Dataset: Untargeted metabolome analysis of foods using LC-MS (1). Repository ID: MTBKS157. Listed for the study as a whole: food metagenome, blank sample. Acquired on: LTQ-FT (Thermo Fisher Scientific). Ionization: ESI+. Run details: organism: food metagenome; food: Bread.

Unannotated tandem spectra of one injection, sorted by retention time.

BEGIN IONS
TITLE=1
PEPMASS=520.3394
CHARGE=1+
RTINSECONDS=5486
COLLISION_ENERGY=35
502.439 100
503.480 30
184.002 19
END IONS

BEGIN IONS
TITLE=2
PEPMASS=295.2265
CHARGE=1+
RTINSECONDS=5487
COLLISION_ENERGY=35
277.207 100
END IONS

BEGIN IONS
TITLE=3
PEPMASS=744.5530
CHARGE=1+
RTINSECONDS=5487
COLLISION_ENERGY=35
603.506 100
727.335 2
END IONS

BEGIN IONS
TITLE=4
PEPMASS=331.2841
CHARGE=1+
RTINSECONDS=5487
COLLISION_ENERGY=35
313.367 100
239.009 2
END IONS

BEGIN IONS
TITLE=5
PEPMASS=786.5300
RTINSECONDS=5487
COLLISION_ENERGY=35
601.488 100
688.768 8
602.133 5
627.092 4
416.014 4
454.670 3
699.386 2
520.500 2
768.184 2
523.802 1
276.120 1
526.236 1
623.727 1
END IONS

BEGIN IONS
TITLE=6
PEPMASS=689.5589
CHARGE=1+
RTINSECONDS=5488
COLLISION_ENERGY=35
671.493 100
506.923 11
612.404 10
587.732 9
645.326 4
377.409 4
672.210 4
395.179 4
630.163 3
376.426 3
609.990 3
505.088 2
561.378 2
559.618 2
END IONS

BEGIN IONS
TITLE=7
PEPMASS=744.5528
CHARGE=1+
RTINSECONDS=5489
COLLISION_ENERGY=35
603.614 100
602.927 6
727.347 3
615.426 1
END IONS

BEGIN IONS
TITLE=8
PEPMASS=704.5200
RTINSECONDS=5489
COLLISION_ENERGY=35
685.570 100
686.720 10
563.640 6
365.310 5
626.676 3
520.344 2
562.796 2
668.438 1
461.431 1
502.166 1
317.284 1
END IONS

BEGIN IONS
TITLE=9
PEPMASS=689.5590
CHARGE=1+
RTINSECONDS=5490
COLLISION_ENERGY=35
671.492 100
670.878 21
461.689 12
493.679 9
367.424 6
395.239 6
617.457 5
483.584 5
349.190 5
449.656 4
376.403 4
672.097 3
399.236 3
615.365 3
END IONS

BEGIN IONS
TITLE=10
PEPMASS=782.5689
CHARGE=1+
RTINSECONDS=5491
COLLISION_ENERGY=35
262.102 100
757.715 40
504.711 29
638.727 28
518.316 28
724.572 26
395.393 23
722.847 21
522.705 21
641.534 19
398.060 19
765.641 18
737.877 18
521.598 12
END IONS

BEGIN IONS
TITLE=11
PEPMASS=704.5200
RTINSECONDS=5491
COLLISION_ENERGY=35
685.483 100
686.592 58
563.472 24
626.414 8
430.149 4
687.253 4
615.469 3
364.364 3
627.199 3
520.594 3
472.838 2
502.318 2
642.542 2
494.521 2
END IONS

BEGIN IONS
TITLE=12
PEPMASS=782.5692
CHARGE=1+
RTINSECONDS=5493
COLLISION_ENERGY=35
262.274 100
765.287 36
641.673 30
522.279 29
652.506 21
397.381 19
500.486 18
691.697 15
383.149 15
732.478 15
715.606 14
373.746 14
692.521 13
446.115 13
END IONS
